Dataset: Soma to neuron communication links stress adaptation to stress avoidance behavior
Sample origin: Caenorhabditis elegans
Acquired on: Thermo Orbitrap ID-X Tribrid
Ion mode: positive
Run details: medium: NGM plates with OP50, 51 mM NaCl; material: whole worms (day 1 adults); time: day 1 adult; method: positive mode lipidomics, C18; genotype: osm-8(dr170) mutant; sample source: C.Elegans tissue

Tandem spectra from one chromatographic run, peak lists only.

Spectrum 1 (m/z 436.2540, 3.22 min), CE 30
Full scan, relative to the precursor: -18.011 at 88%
309.063	100
97.064	99
121.121	95
227.163	84

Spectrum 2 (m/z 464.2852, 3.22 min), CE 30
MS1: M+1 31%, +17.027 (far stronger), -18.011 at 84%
88.112	100
97.065	62
67.083	60
220.877	57
123.081	52

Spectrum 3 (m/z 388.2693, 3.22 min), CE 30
88.112	100
184.074	36
109.957	29
374.343	24

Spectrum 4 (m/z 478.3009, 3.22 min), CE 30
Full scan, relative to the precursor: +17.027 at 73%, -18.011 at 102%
97.065	100
130.915	85
285.711	72
76.163	71
97.142	68

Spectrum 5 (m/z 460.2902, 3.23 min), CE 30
119.086	100
102.128	60
88.112	55
59.060	44
177.032	39

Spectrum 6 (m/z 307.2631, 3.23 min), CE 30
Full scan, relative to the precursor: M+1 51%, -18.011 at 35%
292.289	100
250.267	81
98.728	79
80.307	74

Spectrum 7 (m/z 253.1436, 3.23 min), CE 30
124.577	100
197.926	94
245.256	86
98.147	85
189.918	81
149.537	80

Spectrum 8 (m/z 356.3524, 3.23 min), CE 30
130.226	100
95.632	99
320.181	96
79.825	93
108.170	93
166.892	90
100.705	87

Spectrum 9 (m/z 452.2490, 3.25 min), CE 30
97.064	100
133.086	92
112.987	62
239.149	61
168.097	57
395.002	53

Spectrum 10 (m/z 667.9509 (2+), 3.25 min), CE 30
667.955	100
184.074	46
184.170	33
517.364	22
375.766	22
426.281	19
467.812	18
485.327	18
609.320	18
164.765	17
268.262	15
727.732	15
436.035	15
189.101	15

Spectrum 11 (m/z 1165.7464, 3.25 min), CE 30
1165.749	100
577.092	34
184.169	34
617.180	31
348.123	25

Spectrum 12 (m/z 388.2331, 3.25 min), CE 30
88.112	100
64.899	27
51.069	25
105.004	23

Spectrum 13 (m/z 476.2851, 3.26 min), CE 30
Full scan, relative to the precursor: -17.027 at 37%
433.233	100
297.981	55
60.904	54
60.888	52
51.921	48
125.974	47

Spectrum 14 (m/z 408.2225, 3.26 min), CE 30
86.017	100
97.064	89
195.122	82
115.074	79

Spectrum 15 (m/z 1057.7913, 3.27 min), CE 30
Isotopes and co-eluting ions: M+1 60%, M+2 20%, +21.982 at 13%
529.399	100
184.073	91
511.389	15
530.403	6

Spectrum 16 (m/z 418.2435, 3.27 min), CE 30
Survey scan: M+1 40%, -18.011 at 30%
352.324	100
88.112	97
307.271	93
119.125	92
275.796	86
128.974	81

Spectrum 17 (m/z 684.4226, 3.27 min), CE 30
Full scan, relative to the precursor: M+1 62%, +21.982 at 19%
184.073	100
684.430	4
185.076	4
86.096	3
128.159	3

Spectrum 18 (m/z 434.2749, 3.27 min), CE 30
88.112	100
271.997	60
274.701	58
100.897	56
151.852	53

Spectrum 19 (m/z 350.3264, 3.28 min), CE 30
151.097	100
71.086	81
184.072	66
165.941	56
85.102	48
138.094	47
82.077	45
179.129	42
220.016	41

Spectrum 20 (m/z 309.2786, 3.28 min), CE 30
109.101	100
123.080	83
309.283	55
83.086	53

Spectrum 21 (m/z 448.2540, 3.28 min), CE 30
88.112	100
97.065	40
99.044	31
258.876	29
146.883	28
77.937	26

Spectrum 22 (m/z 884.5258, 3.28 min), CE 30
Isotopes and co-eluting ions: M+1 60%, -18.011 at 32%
184.073	100
884.535	5
104.107	3

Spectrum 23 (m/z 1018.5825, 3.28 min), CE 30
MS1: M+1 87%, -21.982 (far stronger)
298.201	100
1018.579	59
581.381	57
166.159	48
864.568	34
184.074	12
301.909	10
345.812	8

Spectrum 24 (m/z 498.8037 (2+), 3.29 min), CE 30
391.743	100
216.123	86
284.683	71
123.117	50
498.804	48
392.245	35
285.184	28
202.107	26
485.286	23
699.406	22
291.193	17
184.133	14
284.185	13
298.201	10

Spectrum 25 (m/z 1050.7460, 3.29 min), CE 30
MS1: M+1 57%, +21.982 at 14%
184.073	100
529.399	63
522.356	57
511.389	11
504.350	9
523.357	5
530.398	4

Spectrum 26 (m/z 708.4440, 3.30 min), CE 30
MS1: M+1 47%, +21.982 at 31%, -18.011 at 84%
184.073	100
86.096	4
658.405	3

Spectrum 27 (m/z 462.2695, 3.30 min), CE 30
88.112	100
92.872	50
129.462	48
88.265	43
169.325	42

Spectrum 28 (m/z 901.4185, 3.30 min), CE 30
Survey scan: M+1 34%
184.073	100
901.416	79
185.077	7
125.000	4
234.275	3
322.338	3

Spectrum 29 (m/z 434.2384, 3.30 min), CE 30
99.044	100
50.157	99
247.428	94
53.677	88
121.100	88
108.855	85
150.522	78

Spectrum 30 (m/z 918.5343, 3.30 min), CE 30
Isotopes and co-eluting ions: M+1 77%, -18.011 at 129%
184.073	100
184.052	4

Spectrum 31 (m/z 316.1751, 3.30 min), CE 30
102.091	100
111.044	72
109.065	60
87.890	57
194.152	53

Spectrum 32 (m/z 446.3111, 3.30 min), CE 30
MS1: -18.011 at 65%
88.112	100
88.360	48
173.511	44
83.400	42

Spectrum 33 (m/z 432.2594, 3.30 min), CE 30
88.112	100
197.949	35
62.885	35
99.044	29
119.085	27

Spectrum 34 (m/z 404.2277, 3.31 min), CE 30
88.112	100
97.064	52
110.091	40
290.150	39
133.967	38
74.097	37

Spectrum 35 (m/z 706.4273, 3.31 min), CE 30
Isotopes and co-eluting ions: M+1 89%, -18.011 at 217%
184.073	100
86.096	4
245.901	3
283.854	3

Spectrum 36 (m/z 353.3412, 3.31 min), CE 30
123.117	100
151.148	90
123.080	90
265.328	85
137.133	85
89.934	77
339.280	66

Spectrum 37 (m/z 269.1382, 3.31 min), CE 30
123.081	100
109.101	78
55.012	63
52.044	62

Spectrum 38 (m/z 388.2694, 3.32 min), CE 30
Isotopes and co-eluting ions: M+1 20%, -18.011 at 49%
88.112	100
99.906	29
56.025	28
242.039	26
247.912	26

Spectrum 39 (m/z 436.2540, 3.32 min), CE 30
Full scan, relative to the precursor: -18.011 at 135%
115.951	100
113.060	98
155.037	79

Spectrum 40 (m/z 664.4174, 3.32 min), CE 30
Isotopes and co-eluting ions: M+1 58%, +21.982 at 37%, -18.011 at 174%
184.073	100
664.425	4
185.077	3
78.003	3
132.049	3

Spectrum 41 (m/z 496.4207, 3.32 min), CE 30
89.060	100
133.086	80
184.073	67
283.175	58
104.107	48
88.112	46
365.677	43
79.004	30
85.978	30
143.026	27

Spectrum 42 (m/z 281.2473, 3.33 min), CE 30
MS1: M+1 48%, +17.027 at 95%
104.992	100
95.085	31
232.116	28
68.655	27
56.484	25

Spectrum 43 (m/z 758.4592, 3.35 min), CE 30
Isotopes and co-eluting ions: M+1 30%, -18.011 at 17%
184.073	100
758.469	6
184.052	3
753.548	3

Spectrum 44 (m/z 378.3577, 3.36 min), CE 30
97.065	100
57.034	92
113.060	83
99.044	77
89.060	52
74.096	48
123.080	47
95.085	46
55.054	44
71.048	42
54.899	40
344.706	39
51.016	37
218.171	37

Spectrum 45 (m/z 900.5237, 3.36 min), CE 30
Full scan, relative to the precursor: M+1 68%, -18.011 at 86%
184.073	100
900.522	3

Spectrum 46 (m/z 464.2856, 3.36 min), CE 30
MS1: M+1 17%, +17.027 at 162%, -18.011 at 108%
88.112	100
97.065	90
143.081	67
169.084	62

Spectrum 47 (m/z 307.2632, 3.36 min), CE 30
74.972	100
117.112	95
124.896	93

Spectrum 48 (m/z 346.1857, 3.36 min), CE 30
97.065	100
91.622	98
182.047	92
144.252	85
50.013	83
251.521	83
103.382	82
64.174	77
128.595	77

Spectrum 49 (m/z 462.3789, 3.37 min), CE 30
88.112	100
102.127	64
97.065	54
199.769	50
99.043	47
59.060	44
233.991	43
52.908	37

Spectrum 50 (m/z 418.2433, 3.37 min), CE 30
88.112	100
340.295	75
115.075	56
109.101	56
322.401	47
97.064	45
53.919	44

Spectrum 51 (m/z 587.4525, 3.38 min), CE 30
102.091	100
524.414	97
339.287	95
69.980	82
202.106	79
123.080	75

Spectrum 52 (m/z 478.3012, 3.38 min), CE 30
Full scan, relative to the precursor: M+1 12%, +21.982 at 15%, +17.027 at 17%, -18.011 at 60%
97.065	100
99.044	93
115.075	70
380.084	65
468.063	64
108.846	64
117.022	60

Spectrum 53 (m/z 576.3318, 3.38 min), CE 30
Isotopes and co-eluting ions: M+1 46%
119.085	100
133.065	12
263.128	10
210.921	3

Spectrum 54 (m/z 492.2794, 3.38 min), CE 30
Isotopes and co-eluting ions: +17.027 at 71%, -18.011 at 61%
363.174	100
430.982	74
88.112	73
132.106	70
312.005	63
72.963	57
123.080	51

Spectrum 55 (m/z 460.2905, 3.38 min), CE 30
119.086	100
88.112	92
102.128	75
99.044	74
135.080	71
97.065	63
369.813	54

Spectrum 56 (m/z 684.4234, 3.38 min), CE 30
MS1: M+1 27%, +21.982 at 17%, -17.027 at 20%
184.073	100
625.314	4
99.043	4
187.006	3
331.700	3

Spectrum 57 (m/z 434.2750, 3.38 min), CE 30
265.252	100
339.290	92
247.242	69
88.112	64
97.065	49
74.096	34

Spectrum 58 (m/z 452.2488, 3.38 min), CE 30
133.086	100
89.059	92
239.150	55
85.088	39
58.940	36

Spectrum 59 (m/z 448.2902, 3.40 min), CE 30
88.112	100
97.064	30
94.300	19
115.074	19
70.217	17
149.612	17
70.281	16
65.497	15

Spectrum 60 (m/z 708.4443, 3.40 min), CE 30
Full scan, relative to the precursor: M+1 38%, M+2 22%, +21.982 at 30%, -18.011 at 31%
184.073	100
